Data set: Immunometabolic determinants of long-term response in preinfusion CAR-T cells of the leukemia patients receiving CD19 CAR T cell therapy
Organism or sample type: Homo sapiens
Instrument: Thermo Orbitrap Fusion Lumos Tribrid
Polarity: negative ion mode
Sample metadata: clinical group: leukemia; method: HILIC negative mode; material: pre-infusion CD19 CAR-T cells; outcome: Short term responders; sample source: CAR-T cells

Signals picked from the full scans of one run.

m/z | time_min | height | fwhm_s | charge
116.035 | 6.73 | 2.1e5 | 3 | -
194.906 | 6.73 | 4.3e4 | 15 | -
123.902 | 6.73 | 4.0e4 | 16 | -
251.071 | 6.73 | 3.2e4 | 9 | -
112.989 | 6.73 | 3.1e4 | 11 | -
117.929 | 6.73 | 3.1e4 | 15 | -
235.954 | 6.74 | 2.0e5 | 14 | -
122.025 | 6.74 | 1.1e5 | 162 | -
288.909 | 6.74 | 5.9e4 | 13 | -
210.931 | 6.75 | 1.6e5 | 14 | -
271.055 | 6.75 | 7.0e4 | 15 | -
374.920 | 6.75 | 4.9e4 | 12 | -
201.026 | 6.75 | 4.2e4 | 15 | -
209.934 | 6.75 | 4.2e4 | 13 | -
314.979 | 6.75 | 3.6e4 | 13 | -
231.978 | 6.75 | 3.3e4 | 14 | -
116.973 | 6.76 | 1.7e5 | 8 | -
286.912 | 6.76 | 1.4e5 | 13 | -
313.931 | 6.76 | 1.0e5 | 13 | -
173.004 | 6.76 | 4.1e4 | 12 | -
87.009 | 6.76 | 3.1e5 | 9 | -
125.125 | 6.77 | 1.8e5 | 4 | -
102.020 | 6.77 | 1.6e5 | 13 | -
100.004 | 6.78 | 2.0e5 | 21 | -
292.946 | 6.78 | 9.5e4 | 16 | -
233.978 | 6.78 | 3.8e4 | 17 | -
141.010 | 6.78 | 3.8e4 | 4 | -
111.020 | 6.79 | 3.1e5 | 32 | -
116.025 | 6.79 | 2.5e5 | 21 | -
118.030 | 6.79 | 5.3e4 | 78 | -
214.968 | 6.79 | 3.9e4 | 15 | -
91.030 | 6.80 | 1.2e5 | 5 | -
155.947 | 6.80 | 3.6e4 | 16 | -
76.012 | 6.80 | 3.3e4 | 24 | -
201.114 | 6.80 | 3.1e4 | 26 | -
173.958 | 6.81 | 1.6e5 | 16 | -
165.019 | 6.81 | 1.4e5 | 9 | 1
174.955 | 6.81 | 1.1e5 | 17 | -
320.997 | 6.81 | 7.8e4 | 15 | -
191.020 | 6.81 | 4.2e4 | 13 | -
263.950 | 6.81 | 3.8e4 | 9 | -
116.035 | 6.82 | 2.6e5 | 5 | -
202.088 | 6.82 | 2.4e5 | 11 | -
298.084 | 6.82 | 1.3e5 | 5 | -
286.000 | 6.82 | 1.1e5 | 11 | -
158.939 | 6.82 | 1.1e5 | 18 | -
222.099 | 6.82 | 9.4e4 | 9 | -
141.020 | 6.82 | 7.6e4 | 12 | -
201.077 | 6.82 | 5.5e4 | 5 | -
263.940 | 6.82 | 5.2e4 | 7 | -
89.027 | 6.82 | 3.8e4 | 12 | -
156.944 | 6.82 | 3.2e4 | 15 | -
187.098 | 6.83 | 2.7e5 | 3 | -
123.116 | 6.83 | 2.6e5 | 4 | -
145.051 | 6.83 | 2.5e5 | 5 | -
94.981 | 6.83 | 2.1e5 | 21 | -
159.066 | 6.83 | 1.9e5 | 5 | -
102.020 | 6.83 | 1.9e5 | 8 | -
116.072 | 6.83 | 1.4e5 | 5 | -
127.076 | 6.83 | 1.1e5 | 4 | -
96.976 | 6.83 | 9.9e4 | 15 | -
353.102 | 6.83 | 9.3e4 | 4 | -
290.969 | 6.83 | 6.1e4 | 10 | -
105.019 | 6.83 | 5.9e4 | 21 | -
136.991 | 6.83 | 5.5e4 | 16 | -
175.061 | 6.83 | 4.8e4 | 4 | -
76.970 | 6.83 | 4.5e4 | 20 | -
215.092 | 6.83 | 4.4e4 | 6 | -
432.954 | 6.83 | 4.3e4 | 4 | -
125.119 | 6.83 | 4.0e4 | 5 | -
220.110 | 6.83 | 3.8e4 | 5 | -
341.966 | 6.83 | 3.3e4 | 7 | -
267.054 | 6.83 | 3.3e4 | 4 | -
293.081 | 6.83 | 3.1e4 | 4 | -
98.025 | 6.84 | 2.1e5 | 15 | -
180.067 | 6.84 | 1.4e5 | 6 | -
163.061 | 6.84 | 1.1e5 | 6 | -
232.979 | 6.84 | 9.4e4 | 7 | -
403.000 | 6.84 | 5.2e4 | 9 | -
96.970 | 6.84 | 4.9e4 | 17 | -
115.004 | 6.84 | 4.8e4 | 18 | -
133.052 | 6.84 | 3.4e4 | 13 | -
115.040 | 6.85 | 2.5e5 | 11 | 1
268.080 | 6.85 | 2.3e5 | 12 | 1
87.045 | 6.85 | 1.9e5 | 3 | -
99.009 | 6.85 | 1.1e5 | 21 | -
370.869 | 6.85 | 6.5e4 | 15 | -
306.201 | 6.85 | 5.5e4 | 5 | -
262.070 | 6.85 | 5.1e4 | 5 | -
350.083 | 6.85 | 4.2e4 | 10 | -
142.087 | 6.85 | 3.3e4 | 7 | -
78.959 | 6.85 | 3.0e4 | 16 | -
386.105 | 6.85 | 3.0e4 | 4 | -
173.082 | 6.85 | 2.0e5 | 3 | -
124.040 | 6.85 | 9.7e4 | 121 | -
104.010 | 6.86 | 1.5e5 | 3 | -
295.065 | 6.86 | 8.8e4 | 7 | -
368.156 | 6.86 | 7.5e4 | 6 | -
181.082 | 6.86 | 4.5e4 | 3 | -
244.036 | 6.86 | 3.6e4 | 12 | -
254.961 | 6.87 | 2.1e5 | 17 | -
105.016 | 6.87 | 6.8e4 | 3 | -
146.046 | 6.87 | 4.1e4 | 7 | -
418.913 | 6.87 | 3.9e4 | 10 | -
374.894 | 6.87 | 3.6e4 | 8 | -
314.928 | 6.88 | 1.6e5 | 5 | 1
319.061 | 6.88 | 6.7e4 | 3 | -
396.931 | 6.88 | 4.5e4 | 3 | -
250.086 | 6.88 | 4.4e4 | 2 | -
79.957 | 6.89 | 3.0e5 | 3 | -
317.064 | 6.89 | 2.5e5 | 3 | -
215.033 | 6.89 | 2.3e5 | 3 | -
292.891 | 6.89 | 1.6e5 | 16 | -
114.056 | 6.89 | 1.6e5 | 4 | -
271.004 | 6.89 | 1.5e5 | 3 | -
306.086 | 6.89 | 1.2e5 | 3 | -
233.924 | 6.89 | 1.1e5 | 16 | -
344.084 | 6.89 | 1.1e5 | 3 | -
310.902 | 6.89 | 1.0e5 | 15 | -
276.943 | 6.89 | 9.9e4 | 12 | -
221.053 | 6.89 | 9.2e4 | 3 | -
242.052 | 6.89 | 7.5e4 | 3 | -
181.966 | 6.89 | 7.1e4 | 3 | -
336.910 | 6.89 | 7.1e4 | 4 | -
336.964 | 6.89 | 6.5e4 | 11 | -
271.119 | 6.89 | 3.3e4 | 4 | -
129.056 | 6.90 | 2.2e5 | 24 | 1
208.984 | 6.90 | 2.0e5 | 3 | -
288.014 | 6.90 | 1.3e5 | 4 | -
358.946 | 6.90 | 1.0e5 | 9 | -
99.009 | 6.90 | 9.8e4 | 3 | -
440.949 | 6.90 | 7.6e4 | 2 | -
142.041 | 6.90 | 7.3e4 | 78 | -
109.041 | 6.90 | 6.2e4 | 81 | -
370.016 | 6.91 | 2.1e5 | 3 | -
121.030 | 6.91 | 1.9e5 | 58 | -
341.109 | 6.91 | 1.6e5 | 5 | -
91.030 | 6.91 | 1.4e5 | 8 | -
118.969 | 6.91 | 1.3e5 | 2 | -
241.093 | 6.91 | 1.3e5 | 8 | -
485.005 | 6.91 | 5.3e4 | 2 | -
120.017 | 6.91 | 5.1e4 | 8 | -
185.076 | 6.91 | 4.9e4 | 2 | -
403.000 | 6.91 | 4.6e4 | 3 | -
191.108 | 6.91 | 3.1e4 | 6 | -
115.040 | 6.92 | 2.8e5 | 5 | -
194.989 | 6.92 | 2.7e5 | 4 | -
179.056 | 6.92 | 2.7e5 | 10 | -
89.813 | 6.94 | 1.9e5 | 2 | -
198.976 | 6.95 | 2.3e5 | 3 | -
608.992 | 6.96 | 3.1e5 | 6 | -
610.990 | 6.96 | 1.5e5 | 5 | -
528.986 | 6.96 | 1.3e5 | 9 | -
364.979 | 6.97 | 3.2e5 | 6 | -
70.339 | 6.97 | 2.7e5 | 6 | -
157.012 | 6.97 | 2.7e5 | 9 | -
140.593 | 6.98 | 2.7e5 | 6 | -
171.027 | 6.98 | 2.7e5 | 7 | -
446.983 | 6.98 | 1.9e5 | 6 | -
76.257 | 6.99 | 2.5e5 | 6 | -
282.975 | 6.99 | 2.4e5 | 6 | -
70.338 | 6.99 | 2.3e5 | 5 | -
96.757 | 6.99 | 2.1e5 | 7 | -
452.021 | 6.99 | 1.9e5 | 6 | -
79.449 | 6.99 | 1.6e5 | 6 | -
117.259 | 6.99 | 1.3e5 | 4 | -
797.546 | 7.00 | 3.3e5 | 5 | -
76.256 | 7.00 | 2.5e5 | 5 | -
133.002 | 7.00 | 2.4e5 | 7 | -
141.443 | 7.00 | 2.2e5 | 6 | -
82.003 | 7.00 | 2.2e5 | 6 | -
73.655 | 7.00 | 2.1e5 | 7 | -
96.758 | 7.00 | 1.9e5 | 8 | -
78.390 | 7.00 | 1.9e5 | 6 | -
783.030 | 7.00 | 1.6e5 | 6 | -
690.996 | 7.01 | 2.7e5 | 5 | -
117.258 | 7.01 | 1.6e5 | 6 | -
144.025 | 7.02 | 1.9e5 | 7 | -
124.002 | 7.04 | 2.3e5 | 9 | -
170.007 | 7.04 | 1.1e5 | 3 | -
232.925 | 7.05 | 2.9e5 | 2 | -
202.472 | 7.06 | 1.9e5 | 5 | -
116.025 | 7.08 | 2.1e5 | 22 | -
131.035 | 7.08 | 9.5e4 | 10 | -
141.039 | 7.08 | 5.8e4 | 5 | -
358.995 | 7.10 | 5.7e4 | 6 | -
198.975 | 7.10 | 4.8e4 | 5 | -
403.020 | 7.10 | 3.4e4 | 5 | -
110.036 | 7.10 | 3.1e4 | 13 | -
202.475 | 7.11 | 1.9e5 | 12 | -
125.125 | 7.11 | 5.9e4 | 6 | -
390.001 | 7.11 | 5.7e4 | 5 | -
111.020 | 7.12 | 2.5e5 | 2 | -
210.038 | 7.12 | 2.2e5 | 8 | -
202.121 | 7.12 | 1.7e5 | 2 | -
129.056 | 7.12 | 1.5e5 | 7 | -
341.109 | 7.12 | 1.5e5 | 9 | -
91.030 | 7.12 | 1.5e5 | 8 | -
303.070 | 7.12 | 1.0e5 | 5 | -
202.143 | 7.12 | 9.8e4 | 4 | -
206.124 | 7.12 | 7.4e4 | 6 | -
446.982 | 7.12 | 5.5e4 | 3 | -
183.103 | 7.12 | 5.4e4 | 9 | -
82.030 | 7.12 | 5.3e4 | 5 | -
440.998 | 7.12 | 3.9e4 | 4 | -
523.002 | 7.12 | 3.3e4 | 4 | -
140.035 | 7.12 | 3.1e4 | 6 | -
201.021 | 7.13 | 8.7e4 | 6 | -
303.034 | 7.13 | 8.0e4 | 6 | -
276.991 | 7.14 | 5.8e4 | 5 | -
278.997 | 7.14 | 5.4e4 | 13 | -
225.029 | 7.15 | 2.7e5 | 3 | -
116.972 | 7.15 | 2.5e5 | 4 | -
181.072 | 7.15 | 1.4e5 | 12 | -
307.032 | 7.15 | 1.3e5 | 3 | -
222.030 | 7.15 | 9.2e4 | 7 | -
77.055 | 7.15 | 8.7e4 | 4 | -
194.989 | 7.16 | 3.2e5 | 10 | -
73.029 | 7.16 | 1.8e5 | 9 | -
303.007 | 7.16 | 1.6e5 | 9 | -
91.030 | 7.16 | 1.4e5 | 3 | -
72.993 | 7.16 | 9.8e4 | 5 | -
323.044 | 7.16 | 7.5e4 | 4 | -
156.991 | 7.16 | 7.3e4 | 50 | -
280.997 | 7.16 | 6.5e4 | 8 | -
154.996 | 7.16 | 5.3e4 | 14 | -
117.002 | 7.16 | 3.9e4 | 11 | -
197.093 | 7.16 | 3.8e4 | 5 | -
631.021 | 7.16 | 3.4e4 | 3 | -
729.111 | 7.17 | 1.5e5 | 11 | 1
239.071 | 7.17 | 7.6e4 | 5 | -
169.087 | 7.17 | 4.2e4 | 24 | -
155.071 | 7.17 | 3.6e4 | 55 | -
604.956 | 7.17 | 3.4e4 | 14 | -
647.108 | 7.18 | 2.6e5 | 11 | 1
120.017 | 7.18 | 6.8e4 | 14 | -
129.019 | 7.19 | 1.0e5 | 9 | -
305.079 | 7.19 | 7.6e4 | 7 | -
202.118 | 7.19 | 4.8e4 | 6 | -
137.028 | 7.19 | 3.8e4 | 14 | -
94.981 | 7.20 | 2.5e5 | 5 | -
120.057 | 7.20 | 3.6e4 | 7 | -
112.999 | 7.21 | 3.0e5 | 13 | -
255.056 | 7.21 | 2.5e5 | 4 | -
337.059 | 7.21 | 1.2e5 | 3 | -
433.134 | 7.21 | 8.2e4 | 3 | -
419.063 | 7.21 | 6.7e4 | 3 | -
501.065 | 7.21 | 4.7e4 | 3 | -
88.004 | 7.22 | 2.2e5 | 6 | -
373.066 | 7.22 | 9.8e4 | 7 | -
158.939 | 7.22 | 9.2e4 | 20 | -
150.067 | 7.22 | 5.2e4 | 5 | -
106.078 | 7.22 | 5.0e4 | 4 | -
88.067 | 7.22 | 4.3e4 | 4 | -
100.004 | 7.23 | 1.4e5 | 16 | -
98.025 | 7.23 | 1.1e5 | 6 | -
147.020 | 7.23 | 3.0e4 | 3 | -
201.683 | 7.24 | 2.6e5 | 2 | -
72.993 | 7.24 | 1.6e5 | 5 | -
266.082 | 7.24 | 9.9e4 | 9 | -
202.114 | 7.24 | 8.6e4 | 4 | -
89.814 | 7.24 | 7.7e4 | 3 | -
743.183 | 7.24 | 7.1e4 | 7 | -
349.105 | 7.24 | 3.0e4 | 14 | -
237.118 | 7.25 | 7.8e4 | 7 | -
321.100 | 7.25 | 6.6e4 | 9 | -
198.991 | 7.25 | 3.6e4 | 10 | -
133.014 | 7.26 | 1.2e5 | 2 | -
93.009 | 7.26 | 7.7e4 | 91 | -
94.981 | 7.27 | 2.6e5 | 8 | -
88.004 | 7.27 | 1.9e5 | 2 | -
131.035 | 7.27 | 9.9e4 | 10 | -
119.947 | 7.27 | 3.8e4 | 7 | -
317.079 | 7.27 | 3.4e4 | 11 | -
295.097 | 7.27 | 3.2e4 | 3 | -
485.098 | 7.27 | 3.0e4 | 10 | -
111.020 | 7.28 | 3.1e5 | 12 | -
129.019 | 7.28 | 8.7e4 | 7 | -
522.952 | 7.28 | 6.1e4 | 14 | -
127.997 | 7.28 | 5.8e4 | 7 | -
331.065 | 7.28 | 4.4e4 | 6 | -
500.916 | 7.28 | 3.9e4 | 5 | -
91.030 | 7.29 | 1.4e5 | 3 | -
440.895 | 7.30 | 4.2e4 | 6 | -
167.036 | 7.30 | 3.6e4 | 20 | -
143.021 | 7.30 | 1.6e5 | 10 | -
98.025 | 7.30 | 1.2e5 | 6 | -
99.009 | 7.30 | 9.0e4 | 19 | -
103.004 | 7.30 | 7.5e4 | 2 | -
122.976 | 7.31 | 1.8e5 | 9 | -
139.001 | 7.31 | 8.2e4 | 7 | -
113.989 | 7.31 | 4.4e4 | 75 | -
254.906 | 7.31 | 4.2e4 | 9 | -
418.967 | 7.31 | 3.6e4 | 7 | -
129.056 | 7.32 | 1.9e5 | 17 | -
202.112 | 7.32 | 1.0e5 | 8 | -
194.940 | 7.32 | 3.9e4 | 11 | -
145.087 | 7.32 | 3.8e4 | 38 | -
236.953 | 7.32 | 3.1e4 | 3 | -
88.004 | 7.33 | 2.2e5 | 15 | -
201.686 | 7.34 | 1.7e5 | 6 | -
91.030 | 7.34 | 1.4e5 | 10 | -
135.030 | 7.34 | 1.2e5 | 12 | -
111.020 | 7.35 | 2.9e5 | 15 | -
202.475 | 7.35 | 2.1e5 | 4 | -
202.103 | 7.35 | 2.0e5 | 4 | -
89.814 | 7.35 | 7.3e4 | 6 | -
249.061 | 7.35 | 7.1e4 | 9 | -
211.075 | 7.35 | 6.5e4 | 7 | -
237.594 | 7.35 | 6.2e4 | 11 | -
236.593 | 7.35 | 4.9e4 | 6 | -
201.077 | 7.35 | 3.0e4 | 19 | -
295.050 | 7.36 | 3.4e5 | 14 | 1
79.957 | 7.36 | 3.1e5 | 5 | -
579.175 | 7.36 | 2.6e5 | 5 | 1
661.179 | 7.36 | 1.7e5 | 6 | 1
178.291 | 7.36 | 1.2e5 | 3 | -
333.074 | 7.36 | 1.2e5 | 12 | -
375.127 | 7.36 | 5.3e4 | 5 | -
531.080 | 7.36 | 3.5e4 | 5 | -
509.142 | 7.36 | 3.1e4 | 6 | -
152.002 | 7.36 | 3.1e4 | 18 | -
126.905 | 7.36 | 3.0e4 | 99 | -
136.007 | 7.36 | 3.0e4 | 5 | -
475.190 | 7.37 | 2.1e5 | 4 | 1
453.104 | 7.37 | 1.7e5 | 4 | 1
201.682 | 7.37 | 1.6e5 | 4 | 3
267.065 | 7.37 | 1.6e5 | 19 | -
489.034 | 7.37 | 1.5e5 | 4 | 1
202.106 | 7.37 | 1.5e5 | 4 | -
202.048 | 7.37 | 1.3e5 | 8 | -
287.052 | 7.37 | 8.0e4 | 10 | -
757.254 | 7.37 | 7.5e4 | 3 | -
519.187 | 7.37 | 4.8e4 | 4 | -
337.051 | 7.37 | 4.1e4 | 9 | -
199.036 | 7.37 | 3.2e4 | 20 | -
121.030 | 7.38 | 2.0e5 | 22 | -
103.004 | 7.38 | 1.7e5 | 2 | -
474.995 | 7.38 | 5.3e4 | 5 | -
415.028 | 7.38 | 4.7e4 | 5 | -
153.031 | 7.38 | 4.5e4 | 109 | -
191.108 | 7.38 | 3.1e4 | 34 | -
122.976 | 7.39 | 2.4e5 | 6 | -
235.076 | 7.39 | 2.4e5 | 5 | -
377.100 | 7.39 | 1.5e5 | 3 | -
259.073 | 7.39 | 1.2e5 | 15 | -
335.089 | 7.39 | 9.5e4 | 5 | -
399.082 | 7.39 | 8.9e4 | 3 | -
519.013 | 7.39 | 4.4e4 | 13 | -
93.973 | 7.39 | 3.1e4 | 5 | -
317.064 | 7.40 | 7.1e4 | 11 | -
141.010 | 7.41 | 6.8e4 | 16 | -
116.929 | 7.42 | 1.6e5 | 14 | -
116.025 | 7.43 | 2.0e5 | 18 | -
125.043 | 7.43 | 5.0e4 | 8 | -
418.967 | 7.43 | 4.5e4 | 19 | -
478.934 | 7.43 | 4.1e4 | 19 | -
291.007 | 7.43 | 3.1e4 | 9 | -
633.036 | 7.43 | 3.0e4 | 4 | -
358.946 | 7.44 | 2.1e5 | 16 | 1
221.004 | 7.44 | 1.5e5 | 2 | -
440.949 | 7.44 | 1.2e5 | 9 | 1
157.012 | 7.44 | 8.6e4 | 2 | -
500.916 | 7.44 | 7.4e4 | 11 | -
440.895 | 7.44 | 6.4e4 | 15 | -
303.007 | 7.44 | 5.7e4 | 4 | -
522.897 | 7.44 | 3.7e4 | 7 | -
362.981 | 7.44 | 3.5e4 | 2 | -
282.958 | 7.44 | 3.4e4 | 27 | -
257.028 | 7.45 | 3.3e5 | 3 | -
73.029 | 7.45 | 2.7e5 | 24 | -
133.014 | 7.45 | 2.3e5 | 3 | -
300.992 | 7.45 | 1.9e5 | 4 | -
175.025 | 7.45 | 1.8e5 | 3 | -
279.010 | 7.45 | 1.8e5 | 3 | -
139.001 | 7.45 | 1.3e5 | 3 | -
99.009 | 7.45 | 1.0e5 | 15 | -
236.999 | 7.45 | 8.6e4 | 3 | -
215.017 | 7.45 | 7.1e4 | 3 | -
197.964 | 7.45 | 5.2e4 | 26 | -
266.081 | 7.45 | 4.1e4 | 6 | -
123.020 | 7.45 | 3.2e4 | 71 | -
95.025 | 7.46 | 1.2e5 | 19 | -
108.013 | 7.46 | 1.0e5 | 5 | -
190.016 | 7.47 | 9.1e4 | 5 | -
119.947 | 7.48 | 5.7e4 | 23 | -
202.037 | 7.48 | 3.8e4 | 7 | -
141.020 | 7.49 | 1.4e5 | 3 | -
141.024 | 7.49 | 9.7e4 | 4 | -
194.940 | 7.49 | 6.0e4 | 30 | -
157.971 | 7.50 | 5.5e4 | 15 | -
276.943 | 7.51 | 1.8e5 | 26 | -
336.964 | 7.51 | 1.0e5 | 28 | -
143.036 | 7.51 | 8.8e4 | 456 | -
442.949 | 7.51 | 3.8e4 | 20 | -
436.869 | 7.51 | 3.4e4 | 19 | -
176.929 | 7.51 | 3.3e4 | 40 | -
418.913 | 7.52 | 1.3e5 | 24 | -
396.931 | 7.52 | 1.2e5 | 29 | -
91.030 | 7.52 | 1.2e5 | 4 | -
